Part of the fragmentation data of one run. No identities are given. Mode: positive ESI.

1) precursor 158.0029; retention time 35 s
56.9644; 22
82.0138; 25
82.9975; 22
97.0080; 39
100.0242; 23
101.0080; 49
118.0350; 59
119.0185; 36
123.0133; 40
125.0023; 21
137.0293; 100
138.9911; 21
142.0346; 29
146.0297; 36

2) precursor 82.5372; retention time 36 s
58.9976; 8
71.0291; 34
72.0279; 5
78.0325; 9
80.0344; 100

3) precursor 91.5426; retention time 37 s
58.9976; 6
62.0237; 6
71.0291; 61
72.0278; 5
77.0083; 4
80.0344; 100
81.0333; 10
82.0136; 9
89.0398; 10

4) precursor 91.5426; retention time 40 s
62.9816; 8
71.0286; 18
80.0342; 100
82.0138; 7
89.0392; 25

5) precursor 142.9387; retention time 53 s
56.9645; 34
78.9973; 3
79.0179; 14
82.0135; 7
88.0234; 78
95.0186; 3
97.0288; 100
100.0315; 5
102.0131; 7
111.0391; 7
118.0350; 12
120.0238; 15
123.0137; 4

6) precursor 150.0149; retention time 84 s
56.9644; 11
78.9969; 20
80.9924; 14
87.0043; 16
88.0135; 15
96.0097; 15
97.0079; 100
99.0036; 31
104.0085; 14
113.9638; 13
122.0197; 57
123.0147; 11
125.0025; 11
150.0143; 19

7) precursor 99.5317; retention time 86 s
56.9641; 17
59.0492; 26
61.0386; 4
71.0478; 6
78.9958; 8
97.0073; 100

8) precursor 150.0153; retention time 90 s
56.9646; 14
78.9970; 21
80.9926; 11
87.0040; 19
88.0138; 16
96.0092; 19
97.0077; 100
97.0282; 10
99.0033; 35
104.0085; 14
113.9633; 12
122.0190; 49
123.0139; 12
150.0140; 20

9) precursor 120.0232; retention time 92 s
56.9651; 8
78.9965; 5
84.9590; 5
88.0228; 8
97.0078; 100
97.0284; 11
102.0129; 10
118.0353; 3
120.0234; 33

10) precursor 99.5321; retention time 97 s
56.9644; 25
60.0436; 61
78.9969; 16
80.9732; 7
88.0238; 23
90.0435; 3
97.0075; 100

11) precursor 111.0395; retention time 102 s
56.9645; 100
74.9748; 10
88.0229; 6
92.9860; 3
96.0096; 13
97.0287; 7
105.0140; 3
108.9581; 4

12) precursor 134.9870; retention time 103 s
56.9646; 100
71.0291; 11
72.0288; 5
74.9754; 7
80.0345; 53
81.0330; 8
89.0399; 33
90.0396; 5
92.0427; 8
94.0454; 15
97.0073; 5
103.0512; 6
116.9659; 8
118.0355; 5

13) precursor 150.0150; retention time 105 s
56.9647; 15
78.9969; 24
80.9925; 11
87.0041; 14
88.0137; 15
88.9813; 10
96.0094; 15
97.0078; 100
99.0037; 26
104.0086; 12
113.9635; 11
122.0192; 45
125.0027; 10
150.0145; 15

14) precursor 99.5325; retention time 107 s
56.9646; 9
60.0441; 20
62.9291; 3
80.9743; 4
88.0231; 9
97.0077; 100

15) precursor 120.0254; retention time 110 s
56.9649; 7
78.9970; 6
88.0230; 11
97.0078; 100
97.0283; 15
102.0131; 11
120.0235; 31

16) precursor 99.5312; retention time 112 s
56.9646; 24
60.0440; 24
69.0332; 3
74.9751; 4
78.9976; 6
80.9734; 4
82.0135; 3
88.0225; 4
97.0075; 100

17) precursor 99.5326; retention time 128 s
56.9650; 37
60.0441; 33
80.9740; 20
97.0081; 100

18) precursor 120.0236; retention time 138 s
56.9646; 9
60.9861; 4
78.9965; 7
88.0234; 16
97.0078; 100
102.0131; 11
120.0237; 30

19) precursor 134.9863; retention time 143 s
56.9645; 100
71.0292; 12
74.9749; 7
80.0342; 47
81.0334; 10
83.0384; 9
89.0396; 21
90.0396; 7
92.0435; 7
94.0449; 12
97.0080; 5
97.9904; 5
110.9978; 4
116.9662; 7

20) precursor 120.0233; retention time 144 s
56.9645; 11
78.9970; 5
88.0230; 11
97.0078; 100
102.0126; 11
120.0235; 27

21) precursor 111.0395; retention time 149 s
56.9646; 100
88.0233; 12
92.9852; 5
96.0092; 18
97.0282; 14
108.9585; 4

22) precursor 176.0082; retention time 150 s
63.0018; 5
72.9863; 4
78.9968; 28
88.9812; 3
97.0076; 100
106.9919; 74
116.9762; 38
125.0025; 42
130.0078; 5
148.0181; 6
152.9975; 4

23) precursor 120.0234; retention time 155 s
56.9647; 9
60.9859; 4
78.9966; 10
88.0235; 12
97.0076; 100
102.0132; 8
120.0237; 31

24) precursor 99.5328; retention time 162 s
56.9648; 36
60.0443; 22
78.9960; 8
80.9737; 10
97.0075; 100

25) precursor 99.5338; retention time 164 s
56.9648; 15
60.0443; 29
70.0647; 4
82.0644; 3
97.0077; 100

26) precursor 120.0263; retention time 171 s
56.9644; 9
60.9861; 4
78.9965; 6
84.9597; 3
88.0231; 11
97.0077; 100
97.0285; 12
102.0130; 9
120.0235; 30

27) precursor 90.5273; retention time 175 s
56.9651; 100
74.9733; 10
85.5202; 14

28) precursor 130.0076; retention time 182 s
56.9644; 70
68.9938; 7
74.9752; 5
77.9985; 9
87.0040; 60
88.0234; 36
95.0121; 5
96.0094; 100
97.0285; 68
105.0147; 25
113.9635; 39
122.0198; 7
122.9637; 8
126.9686; 11

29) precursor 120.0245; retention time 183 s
56.9646; 9
60.0446; 4
60.9860; 4
78.9967; 8
88.0233; 14
97.0077; 100
97.0283; 14
102.0129; 9
120.0236; 28

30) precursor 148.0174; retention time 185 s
78.9970; 19
86.0179; 5
88.0137; 9
88.9813; 13
97.0075; 100
99.0033; 17
102.0131; 6
104.0082; 7
120.0233; 16
122.0189; 31
123.0136; 6
125.0023; 9
130.0076; 8
148.0182; 13

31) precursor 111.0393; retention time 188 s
56.9645; 100
74.9753; 6
87.0041; 10
88.0231; 10
96.0093; 15
97.0286; 12
108.9581; 4

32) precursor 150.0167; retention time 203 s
56.9645; 11
78.9970; 19
80.9923; 12
87.0039; 10
88.0135; 15
96.0092; 12
97.0078; 100
99.0036; 37
104.0090; 12
113.9636; 8
120.0232; 9
122.0194; 49
132.0036; 8
150.0143; 21

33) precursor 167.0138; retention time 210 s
80.9448; 34
84.9594; 100
97.0079; 23
99.0033; 27
116.9662; 64
120.9809; 19
122.0191; 65
128.0189; 20
132.0034; 35
138.9911; 76
139.9821; 30
144.9611; 27
146.0303; 37
150.0138; 79

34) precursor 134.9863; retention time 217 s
56.9646; 100
71.0292; 10
74.9759; 3
80.0344; 59
81.0337; 7
83.0383; 8
89.0398; 24
90.0387; 4
92.0440; 5
94.0451; 7
97.0082; 6
97.9908; 3
116.9659; 11

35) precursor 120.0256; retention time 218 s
56.9646; 8
60.9860; 4
78.9967; 8
88.0233; 14
97.0077; 100
97.0287; 12
102.0128; 11
120.0238; 29

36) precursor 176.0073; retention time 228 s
63.0019; 5
72.9862; 4
78.9968; 30
88.9812; 4
97.0077; 100
106.9919; 81
116.9762; 42
125.0025; 45
130.0078; 6
134.9866; 3
148.0186; 8
152.9974; 5
158.0030; 3

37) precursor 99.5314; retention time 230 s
56.9640; 15
60.0440; 29
78.9971; 7
88.0241; 5
97.0076; 100

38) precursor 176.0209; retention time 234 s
63.0019; 5
72.9863; 3
78.9968; 29
88.9811; 3
97.0076; 100
106.9919; 76
116.9762; 38
125.0026; 44
130.0078; 5
134.9868; 3
148.0186; 7
152.9975; 4

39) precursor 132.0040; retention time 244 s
56.9647; 100
57.0693; 8
72.9366; 11
87.0041; 46
88.0233; 31
90.9471; 10
96.0096; 86
97.0288; 60
99.0139; 5
105.0149; 11
108.9584; 19
113.9635; 32
122.9637; 8
126.9696; 11

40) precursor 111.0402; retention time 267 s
56.9645; 100
72.9374; 3
74.9751; 6
87.0040; 13
88.0236; 9
96.0100; 25
97.0291; 8
105.0163; 5
108.9575; 4

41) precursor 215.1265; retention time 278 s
84.9594; 59
97.0079; 33
106.9919; 100
116.9762; 56
120.9808; 12
125.0025; 96
138.9914; 33
148.0185; 23
150.0138; 14
158.0027; 78
162.0074; 11
166.0291; 19
176.0135; 84
215.1254; 25

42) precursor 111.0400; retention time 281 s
56.9646; 100
79.0538; 3
87.0039; 20
88.0231; 7
90.9483; 3
96.0103; 29
97.0291; 4
105.0149; 3
108.9585; 7

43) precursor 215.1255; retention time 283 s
84.9595; 61
97.0078; 34
106.9918; 93
116.9762; 48
125.0026; 100
130.0078; 10
138.9917; 37
148.0183; 21
150.0144; 12
158.0030; 73
162.0081; 10
166.0292; 20
176.0134; 89
215.1251; 31

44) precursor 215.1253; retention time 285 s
84.9595; 55
97.0075; 29
106.9920; 100
116.9763; 53
125.0027; 87
130.0082; 12
138.9917; 35
148.0188; 22
150.0143; 12
152.9977; 10
158.0026; 72
166.0296; 21
176.0140; 78
215.1257; 31

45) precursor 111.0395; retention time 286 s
56.9647; 100
87.0042; 19
88.0239; 5
92.9858; 8
96.0093; 30
97.0283; 17
105.0156; 4
108.9577; 8

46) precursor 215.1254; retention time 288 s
84.9596; 64
97.0077; 34
106.9919; 96
116.9762; 60
125.0025; 100
130.0077; 11
138.9913; 29
148.0182; 25
150.0136; 16
158.0028; 86
162.0067; 12
166.0288; 24
176.0132; 88
215.1254; 33

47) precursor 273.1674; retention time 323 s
105.0338; 8
193.0075; 8
198.9304; 5
208.9553; 4
211.0172; 10
216.9416; 7
226.0453; 4
226.9651; 6
229.0284; 32
230.9931; 4
234.9514; 28
252.9623; 13
271.1512; 14
273.1667; 100

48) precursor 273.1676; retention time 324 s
105.0334; 6
138.9917; 2
193.0073; 7
198.9299; 3
211.0184; 13
216.9411; 5
226.9648; 6
229.0288; 26
230.0330; 2
230.9922; 3
234.9520; 24
252.9619; 13
271.1512; 9
273.1672; 100

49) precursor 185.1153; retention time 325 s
84.9596; 100
97.9690; 11
102.9701; 9
108.9583; 9
120.9807; 20
125.9861; 10
126.9687; 6
131.9742; 8
138.9914; 76
143.9959; 5
154.0756; 8
157.0017; 9
162.0070; 19
174.9849; 10

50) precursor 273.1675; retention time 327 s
105.0342; 6
190.9441; 2
193.0079; 5
208.9549; 3
210.9505; 2
211.0185; 9
212.9646; 2
216.9410; 5
226.9648; 4
229.0290; 23
234.9518; 19
252.9623; 9
271.1515; 8
273.1672; 100

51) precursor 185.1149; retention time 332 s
84.9596; 100
97.9688; 10
102.9702; 14
108.9591; 6
120.9809; 19
125.9865; 9
126.9688; 7
131.9742; 7
138.9915; 87
143.9969; 6
154.0746; 7
157.0022; 9
162.0076; 18
174.9851; 6

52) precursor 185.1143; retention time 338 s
84.9595; 100
97.9686; 11
98.9845; 10
102.9707; 15
108.9586; 5
120.9812; 20
125.9860; 9
126.9690; 7
131.9746; 10
138.9917; 85
143.9970; 5
157.0018; 8
162.0075; 18
174.9853; 7

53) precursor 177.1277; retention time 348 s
56.9645; 3
59.0489; 7
63.0020; 6
72.9861; 3
78.9969; 28
88.9811; 3
97.0077; 100
106.9920; 70
116.9762; 35
125.0027; 42
130.0081; 5
134.9868; 3
148.0187; 6
152.9979; 3

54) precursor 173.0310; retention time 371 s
78.9969; 26
80.9925; 15
88.0137; 35
97.0078; 100
99.0034; 35
104.0088; 28
106.9919; 28
116.9762; 14
122.0194; 55
125.0027; 24
130.0079; 19
132.0036; 42
148.0186; 19
150.0144; 54

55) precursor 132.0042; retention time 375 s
56.9647; 27
68.9937; 5
72.9368; 6
77.9987; 9
80.0342; 5
87.0042; 57
88.0234; 13
96.0096; 100
97.0288; 21
99.0132; 6
105.0150; 17
108.9585; 9
113.9638; 39
122.9642; 9

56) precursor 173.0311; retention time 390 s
78.9970; 30
80.9926; 16
88.0138; 33
97.0078; 100
99.0035; 40
104.0089; 24
106.9919; 22
120.0240; 11
122.0195; 58
125.0026; 25
130.0081; 19
132.0036; 43
148.0184; 22
150.0142; 60

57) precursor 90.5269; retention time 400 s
45.0334; 5
55.0542; 100
65.0381; 26
73.0646; 21

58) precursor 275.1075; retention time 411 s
193.0067; 7
198.9309; 11
210.9505; 15
211.0172; 15
212.9639; 14
213.9217; 12
216.9410; 22
226.9644; 15
229.0282; 31
234.9515; 100
235.1302; 8
235.9526; 13
252.9622; 54
273.1670; 37

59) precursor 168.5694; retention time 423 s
78.9970; 29
84.9596; 25
86.0181; 13
88.9814; 27
97.0076; 100
111.9943; 12
120.0234; 26
120.9996; 8
125.0016; 10
128.9509; 12
130.0077; 46
138.9910; 22
146.9611; 14
148.0182; 64

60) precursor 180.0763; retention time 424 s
56.9645; 100
74.9750; 4
97.9911; 37
98.9841; 4
116.0017; 13
122.0194; 6
126.0442; 4
132.0036; 5
134.0127; 28
140.9513; 4
148.9608; 5
150.0140; 12
152.0221; 4
157.0618; 7

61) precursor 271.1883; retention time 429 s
143.9968; 1
180.0180; 1
184.9694; 1
190.9442; 1
208.9547; 2
223.0755; 1
226.9649; 2
233.0962; 2
240.2321; 20
241.2352; 3
248.1233; 4
251.1072; 3
254.2483; 3
271.1881; 100

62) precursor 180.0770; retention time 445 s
56.9646; 100
59.0489; 5
74.9755; 6
91.0536; 3
97.0081; 4
97.9914; 19
116.0019; 6
116.9719; 4
122.0198; 4
126.0433; 4
130.9820; 3
134.0127; 22
148.9622; 4
150.0146; 3

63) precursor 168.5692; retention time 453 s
78.9968; 29
84.9596; 22
86.0182; 12
88.9817; 18
97.0078; 100
111.9951; 10
120.0236; 25
125.0026; 13
127.1233; 11
128.9511; 9
130.0080; 47
138.9914; 19
146.9617; 12
148.0186; 63

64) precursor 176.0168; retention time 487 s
59.0489; 7
78.9968; 18
97.0078; 100
106.9920; 90
116.9762; 48
122.0192; 7
125.0028; 85
130.0077; 8
134.0598; 8
143.0137; 7
148.0187; 17
150.0145; 6
152.9977; 7
176.0139; 5

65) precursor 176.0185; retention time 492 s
59.0491; 6
72.9864; 5
78.9969; 17
97.0078; 100
106.9919; 97
116.9762; 57
120.0237; 4
122.0196; 6
125.0025; 90
130.0077; 8
134.0593; 7
143.0134; 8
148.0183; 15
152.9975; 6

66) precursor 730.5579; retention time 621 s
89.0596; 3
133.0851; 2
184.0731; 13
255.2091; 1
259.2385; 1
360.3220; 1
371.1604; 1
406.3264; 5
428.3352; 1
446.3476; 1
502.3496; 1
575.5051; 3
686.4399; 1
730.5604; 100

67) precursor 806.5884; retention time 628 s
184.0728; 16
378.3315; 1
406.3303; 2
407.3292; 1
434.3208; 1
437.1973; 1
502.3496; 1
504.3672; 2
520.3693; 1
522.3776; 2
546.5214; 1
701.5143; 1
804.5751; 1
806.5936; 100

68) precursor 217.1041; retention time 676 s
69.0693; 9
95.0846; 4
177.1026; 3
215.1254; 87
217.1047; 100

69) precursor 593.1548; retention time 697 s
91.0575; 48
149.0446; 16
167.0555; 32
221.0838; 23
239.0950; 63
266.9995; 17
285.0092; 38
299.0615; 51
303.0205; 27
355.0698; 100
356.0702; 31
357.0686; 21
373.0794; 28
418.9961; 17

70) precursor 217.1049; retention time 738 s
215.1252; 78
217.1044; 100

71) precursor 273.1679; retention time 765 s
57.0702; 1
69.0706; 1
106.0656; 4
167.0721; 12
180.0805; 31
195.0927; 1
240.2309; 2
271.1874; 16
273.1670; 100

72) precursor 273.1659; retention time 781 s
46.0650; 1
79.0543; 1
106.0653; 3
125.0955; 1
166.0714; 1
167.0733; 13
180.0809; 24
198.1172; 1
240.2325; 2
271.1886; 15
273.1668; 100

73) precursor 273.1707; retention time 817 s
46.0649; 1
58.0652; 2
72.0807; 1
106.0671; 2
167.0725; 14
176.1440; 1
180.0807; 28
197.1086; 1
212.2416; 1
254.2456; 1
271.1502; 18
273.1674; 100

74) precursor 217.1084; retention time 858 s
215.1250; 100

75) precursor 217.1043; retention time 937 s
215.1254; 42
217.1045; 100

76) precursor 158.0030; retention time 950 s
56.9646; 23
57.0699; 4
58.0650; 39
63.0019; 6
78.9969; 12
85.0646; 5
97.0079; 100
106.9920; 36
113.0359; 6
116.9763; 22
120.0236; 6
125.0026; 50
131.9742; 6
133.9746; 4

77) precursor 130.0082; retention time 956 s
68.9935; 9
72.9371; 12
77.9988; 19
86.0067; 5
87.0042; 100
90.9478; 14
95.0121; 4
96.0098; 57
97.0091; 10
99.0131; 6
105.0150; 5
108.9588; 8
113.9637; 77
122.9641; 16

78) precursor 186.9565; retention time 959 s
84.9596; 100
97.0075; 8
102.9702; 11
120.9815; 12
121.9664; 10
125.9867; 7
130.0074; 12
131.9745; 9
138.0345; 10
138.9919; 69
143.9972; 7
148.0185; 26
162.0075; 15
166.0293; 53

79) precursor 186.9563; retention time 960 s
84.9596; 100
86.0181; 5
97.0075; 7
102.9700; 10
120.9804; 18
121.9663; 6
125.9861; 9
130.0079; 10
138.9914; 65
148.0183; 26
157.0018; 6
162.0074; 14
165.9835; 6
166.0293; 41

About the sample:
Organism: Taonia atomaria
MS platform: LCMS-qTOF
Study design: Surface metabolites of the brown alga Taonia atomaria were extracted by a brief methanol dip as part of the EMBRC-France EMPREINTES project.
Preparation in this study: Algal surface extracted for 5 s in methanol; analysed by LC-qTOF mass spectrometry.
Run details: extract: methanol, 5 s surface dip; material: algal surface extract
Study: Taonia atomaria EMPREINTES project
Tags: Seaweed Surface Metabolomics
